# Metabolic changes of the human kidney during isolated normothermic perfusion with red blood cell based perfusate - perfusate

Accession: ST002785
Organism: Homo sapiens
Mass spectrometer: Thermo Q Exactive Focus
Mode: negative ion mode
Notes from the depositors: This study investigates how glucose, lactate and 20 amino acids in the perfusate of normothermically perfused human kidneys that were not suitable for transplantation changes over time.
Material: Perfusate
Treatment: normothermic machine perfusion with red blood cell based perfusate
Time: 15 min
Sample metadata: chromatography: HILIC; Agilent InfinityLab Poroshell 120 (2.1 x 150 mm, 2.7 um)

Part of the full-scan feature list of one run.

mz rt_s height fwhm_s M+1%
186.060 505 2.4e5 22 -
141.067 505 2.0e5 10 -
127.076 505 8.3e4 11 -
312.166 505 6.7e4 29 -
181.008 505 8.3e4 3 -
310.149 506 3.9e4 13 -
472.143 506 4.3e4 8 -
285.082 507 3.2e4 10 -
119.070 507 3.2e4 9 -
286.047 509 3.9e4 9 -
475.110 509 3.7e4 21 -
476.143 509 3.7e4 22 -
125.900 511 3.9e4 8 -
284.049 511 1.5e5 76 -
119.000 512 3.8e4 11 -
397.133 512 3.2e4 16 -
191.031 513 4.3e4 10 -
150.017 513 3.2e4 10 -
287.078 513 3.6e4 3 -
286.048 513 3.3e4 16 -
125.900 514 3.7e4 3 -
125.900 515 3.1e4 3 -
131.091 516 2.2e5 21 -
173.045 517 4.1e4 16 -
187.060 517 3.5e4 25 -
346.993 517 3.2e4 8 -
348.041 518 5.3e4 27 -
125.900 519 4.1e4 3 -
305.100 519 6.0e4 15 -
187.072 519 1.7e5 20 8
125.900 520 3.4e4 4 -
171.077 521 4.2e4 28 -
248.052 522 3.4e4 8 -
207.038 522 3.1e4 9 -
284.982 522 6.3e4 10 -
270.034 522 5.6e4 9 -
349.074 523 8.6e4 73 -
162.893 524 3.1e4 51 -
125.900 524 3.8e4 8 -
213.004 524 3.9e4 79 -
119.070 526 3.1e4 4 -
180.957 528 3.6e4 65 -
201.113 533 5.0e4 18 -
283.029 533 3.1e4 26 -
119.070 533 3.5e4 7 -
146.046 533 2.6e5 12 -
125.900 534 3.5e4 7 -
123.027 535 3.6e4 76 -
287.082 536 1.0e5 59 -
155.874 536 4.1e4 87 -
415.121 537 3.3e4 11 -
310.114 537 2.4e5 12 12
308.098 537 1.0e5 12 16
176.093 538 1.5e5 19 -
362.016 538 3.5e4 14 -
213.013 538 3.4e4 12 -
227.960 538 7.5e4 12 -
191.031 538 4.5e4 12 -
129.039 539 1.7e5 12 11
359.095 542 3.6e4 25 -
148.044 546 2.2e5 20 -
154.966 546 1.8e5 13 -
339.093 546 7.1e4 23 -
306.130 546 4.8e4 38 -
243.899 548 5.5e4 15 -
217.878 548 3.5e4 19 -
140.986 549 9.4e4 65 -
214.022 549 4.1e4 60 -
190.859 550 6.2e4 21 -
192.856 550 4.1e4 20 -
119.001 552 3.2e4 2 -
399.115 552 4.0e4 23 -
119.000 553 4.0e4 22 -
114.020 554 3.7e4 129 -
243.135 555 6.9e4 42 -
306.086 555 4.7e4 22 -
402.089 555 7.7e4 24 -
292.115 557 1.0e5 33 -
141.067 558 4.9e4 15 -
186.060 559 6.3e4 14 -
270.034 563 5.1e4 17 -
209.041 565 3.9e4 29 -
119.070 565 3.8e4 2 -
129.019 565 5.4e4 45 -
328.124 565 4.5e4 42 -
117.075 568 4.7e4 19 -
218.103 568 3.2e4 48 -
119.069 568 4.2e4 16 -
115.921 569 3.2e4 46 -
140.986 569 9.3e4 16 -
229.119 570 2.3e5 46 12
411.093 570 4.1e4 12 -
332.084 571 2.3e5 90 -
126.003 571 5.4e4 13 -
198.074 571 3.5e4 17 -
119.001 572 4.0e4 9 -
208.985 573 2.0e5 14 -
157.976 573 4.3e4 100 -
142.975 574 3.1e4 46 -
91.004 579 5.0e4 48 -
188.101 579 3.1e4 10 -
140.986 579 9.5e4 25 -
119.069 581 4.2e4 5 -
141.061 581 3.1e4 12 -
153.992 582 4.4e4 248 -
213.013 583 5.1e4 44 -
128.005 583 3.3e4 40 -
220.971 585 6.4e4 90 -
119.001 586 3.5e4 3 -
346.993 587 2.5e5 14 13
119.070 587 4.1e4 5 -
119.947 588 3.6e4 40 -
101.981 588 4.5e4 38 -
173.957 589 3.9e4 97 -
140.972 590 3.7e4 40 -
362.016 590 3.1e4 19 -
232.979 591 7.5e4 95 -
176.983 592 7.3e4 101 -
143.021 592 1.1e5 93 -
223.020 593 1.5e5 42 -
160.061 593 8.0e4 88 -
98.967 593 8.0e4 131 -
119.070 593 4.5e4 7 -
224.096 595 6.1e4 132 -
135.030 596 1.4e5 11 -
428.103 596 1.5e5 108 -
154.947 596 4.9e4 87 -
144.975 596 3.5e4 35 -
143.991 596 4.2e4 52 -
158.989 597 3.7e4 60 -
135.030 598 1.4e5 2 -
145.098 599 1.3e5 146 -
135.030 600 1.8e5 3 -
368.081 600 1.7e5 125 -
187.072 600 1.4e5 28 -
181.009 600 8.5e4 75 -
116.035 600 7.6e4 53 -
450.085 600 5.4e4 66 -
189.997 601 5.2e4 20 -
119.001 601 4.0e4 8 -
119.071 601 3.8e4 2 -
235.974 602 2.3e5 66 -
149.045 602 6.7e4 44 -
222.135 602 5.5e4 14 -
135.030 602 2.1e5 2 -
172.061 603 3.1e4 76 -
119.069 604 4.4e4 6 -
96.986 605 5.0e4 9 -
236.971 605 1.4e5 72 -
326.109 605 3.3e4 21 -
217.030 607 9.1e4 20 -
122.033 607 3.2e4 6 -
225.062 607 3.1e4 22 -
217.003 608 1.9e5 51 -
144.030 608 5.0e4 62 -
119.000 608 4.5e4 24 -
215.033 608 2.9e5 21 7
278.981 608 3.3e4 16 -
201.025 608 8.7e4 53 -
119.001 611 4.6e4 4 -
180.059 612 7.1e4 22 -
123.989 612 6.4e4 143 -
122.033 612 3.6e4 14 -
135.030 612 1.6e5 3 -
127.076 613 3.1e4 27 -
158.046 614 1.3e5 70 -
171.066 614 1.7e5 28 -
135.030 615 1.9e5 4 -
96.986 615 5.2e4 12 -
135.030 618 1.8e5 2 -
154.966 619 2.2e5 12 -
119.070 619 4.6e4 8 -
370.061 619 8.5e4 74 -
157.087 619 7.5e4 132 -
135.030 620 1.8e5 2 -
122.033 621 4.0e4 3 -
119.000 621 4.6e4 3 -
201.113 622 3.8e4 21 -
364.019 625 5.4e4 10 -
115.921 625 8.9e4 14 -
170.043 625 6.5e4 13 -
244.055 625 3.2e4 18 -
119.070 625 4.6e4 10 -
128.035 626 2.7e5 4 -
130.051 626 4.7e4 18 -
308.060 627 5.8e4 59 -
203.028 627 6.5e4 14 -
304.078 628 6.3e4 124 -
392.042 628 3.4e4 62 -
193.035 629 1.0e5 20 -
182.989 629 3.2e4 46 -
249.986 629 3.2e4 45 -
119.000 629 4.7e4 10 -
308.098 630 4.0e4 22 -
96.986 631 4.1e4 12 -
135.030 631 1.7e5 6 -
119.001 632 4.6e4 3 -
152.044 635 6.2e4 10 -
215.040 635 8.2e4 10 -
173.093 635 4.5e4 30 -
96.986 635 4.2e4 3 -
283.113 636 4.2e4 7 -
122.033 636 4.3e4 16 -
235.953 637 1.3e5 39 -
143.035 637 7.3e4 23 -
212.066 637 6.0e4 8 -
135.030 638 1.5e5 17 -
417.148 638 7.3e4 12 -
119.001 639 4.6e4 3 -
191.056 639 8.3e4 36 -
555.154 639 7.9e4 48 -
217.108 640 4.2e4 27 -
208.934 640 3.8e4 44 -
119.071 640 3.4e4 5 -
153.032 640 3.1e4 12 -
96.986 642 3.6e4 3 -
187.109 642 2.8e5 13 -
157.050 642 1.4e5 108 -
98.972 642 7.6e4 33 -
152.986 642 3.4e4 18 -
188.101 643 5.1e4 13 -
142.996 643 6.0e4 69 -
122.033 643 3.8e4 4 -
404.105 644 5.7e4 39 -
250.104 644 3.5e4 10 -
119.069 644 4.4e4 5 -
151.026 644 1.9e5 126 -
230.039 644 1.7e5 7 -
122.033 644 4.2e4 5 -
189.077 645 7.2e4 11 -
201.077 645 4.1e4 18 -
166.023 645 2.7e5 45 -
203.056 646 1.2e5 14 12
319.027 646 8.7e4 7 -
331.063 646 1.0e5 8 12
167.044 646 9.8e4 9 -
241.050 646 3.1e4 9 -
313.113 647 7.9e4 5 -
159.030 647 6.5e4 15 -
615.175 647 4.2e4 43 -
237.949 647 3.9e4 29 -
127.051 647 2.3e5 12 -
74.025 647 1.7e5 12 -
227.065 647 9.8e4 11 -
173.045 647 8.3e4 21 -
187.025 647 5.1e4 24 -
263.114 647 4.2e4 13 -
219.087 647 3.4e4 10 -
203.092 647 3.6e4 21 -
233.103 647 3.2e4 19 -
131.046 648 2.1e5 16 -
208.057 648 1.0e5 5 -
142.979 648 6.2e4 37 -
200.997 648 4.9e4 6 -
291.131 648 4.5e4 6 -
143.915 648 4.2e4 46 -
96.986 648 4.1e4 9 -
125.900 648 4.1e4 7 -
217.072 648 3.6e4 18 -
202.072 648 3.5e4 5 -
218.067 648 8.2e4 4 -
292.115 648 5.7e4 3 -
173.072 648 5.3e4 214 -
146.059 648 5.2e4 12 -
284.920 648 4.2e4 48 -
161.913 648 3.4e4 5 -
139.016 649 2.4e5 13 -
205.035 649 1.3e5 10 -
202.012 649 6.9e4 3 -
244.987 649 6.7e4 5 -
241.059 649 5.7e4 4 -
157.986 649 3.7e4 4 -
289.104 649 3.2e4 5 -
247.039 649 8.4e4 3 -
161.009 649 5.7e4 10 -
195.906 649 1.9e5 36 -
138.971 649 1.3e5 6 -
175.025 649 1.1e5 9 -
238.942 649 1.1e5 5 -
160.025 649 1.0e5 5 -
115.921 649 9.2e4 7 -
189.040 649 7.9e4 12 -
172.968 649 6.5e4 5 -
272.063 649 5.9e4 65 -
190.018 649 3.8e4 10 -
272.883 649 3.2e4 6 -
195.915 649 3.1e4 3 -
194.915 650 2.7e5 5 -
432.148 650 1.3e5 10 -
192.911 650 6.2e4 9 -
272.826 650 5.2e4 5 -
140.986 650 5.0e4 47 -
196.903 650 4.7e4 11 -
202.945 650 3.8e4 39 -
245.971 650 3.3e4 6 -
186.986 650 5.9e4 11 -
276.988 650 3.6e4 4 -
182.997 650 1.2e5 18 -
190.036 650 3.1e4 7 -
123.022 652 2.4e5 22 -
461.077 652 1.6e5 7 17
272.893 652 4.9e4 6 -
453.101 652 4.5e4 7 -
112.937 652 2.8e5 12 -
460.081 652 4.1e4 7 -
401.130 652 4.0e4 29 -
551.091 652 5.2e4 7 35
158.009 654 4.8e4 14 -
125.900 655 3.3e4 5 -
96.960 655 1.0e5 2 -
220.119 656 4.9e4 10 -
561.148 656 3.8e4 11 -
182.068 656 3.5e4 50 -
173.072 656 5.4e4 7 -
369.982 657 2.2e5 12 -
635.086 657 1.6e5 13 -
123.027 657 6.2e4 85 -
385.096 657 5.9e4 17 -
716.216 657 4.1e4 7 -
96.986 657 3.7e4 5 -
78.959 658 3.1e4 24 -
471.049 658 9.5e4 9 -
175.994 658 5.8e4 7 -
379.085 658 4.5e4 17 -
140.986 658 5.6e4 5 -
119.000 658 5.2e4 10 -
290.005 658 3.3e4 10 -
697.008 659 2.0e5 9 60
715.213 659 1.2e5 10 -
723.199 659 2.6e5 9 28
132.030 659 2.2e5 14 -
696.010 659 1.9e5 9 -
706.111 659 1.8e5 10 49
317.040 659 8.5e4 11 51
347.827 659 3.6e4 9 -
368.985 659 1.9e5 12 -
634.088 659 1.3e5 12 -
637.085 659 3.7e4 9 49
705.112 660 1.4e5 9 -
644.189 660 1.2e5 16 -
344.006 660 1.1e5 10 20
722.202 660 7.0e4 9 -
187.061 660 4.3e4 32 -
328.991 660 3.5e4 6 -
405.102 660 7.3e4 12 -
370.979 660 6.9e4 12 -
360.111 660 5.1e4 17 -
329.990 660 3.4e4 10 -
457.029 660 1.8e5 11 24
695.011 660 9.3e4 8 -
636.085 660 9.3e4 13 -
252.915 660 5.2e4 6 -
179.073 660 4.0e4 8 -
188.056 661 1.2e5 14 -
102.056 661 3.2e4 7 -
125.900 661 3.1e4 4 -
270.868 661 3.1e4 7 -
174.937 662 2.7e5 7 -
173.499 662 2.5e5 10 -
155.078 662 1.4e5 10 -
316.540 662 7.4e4 11 -
112.098 662 7.1e4 7 -
159.095 662 7.1e4 7 -
194.927 662 7.1e4 6 -
138.074 662 4.3e4 7 -
196.885 662 4.1e4 7 -
174.994 662 1.7e5 10 14
156.088 662 1.6e5 8 -
202.036 662 7.7e4 9 -
457.077 662 6.0e4 5 -
139.080 662 8.4e4 12 -
505.101 662 5.6e4 7 -
302.005 662 3.9e4 12 -
531.012 663 4.2e4 11 -
533.009 663 4.1e4 17 -
239.094 663 3.8e4 8 -
282.962 663 3.7e4 7 -
272.826 663 7.0e4 9 -
221.066 663 9.0e4 1 -
140.986 663 4.9e4 5 -
202.072 663 4.5e4 13 -
439.107 664 1.0e5 18 -
444.177 664 8.1e4 10 -
433.132 664 6.5e4 10 -
288.083 664 4.2e4 31 -
392.010 664 1.3e5 17 20
444.970 664 8.7e4 6 -
445.968 664 5.0e4 7 -
446.966 664 4.1e4 6 -
96.986 665 3.2e4 2 -
677.039 665 1.3e5 8 64
384.045 666 1.7e5 10 15
174.040 666 1.4e5 14 -
328.868 666 4.0e4 2 -
140.986 666 4.7e4 4 -
115.040 667 1.8e5 31 -
98.956 667 1.1e5 10 -
115.004 667 9.0e4 12 -
679.035 667 6.3e4 8 41
358.143 667 5.4e4 8 -
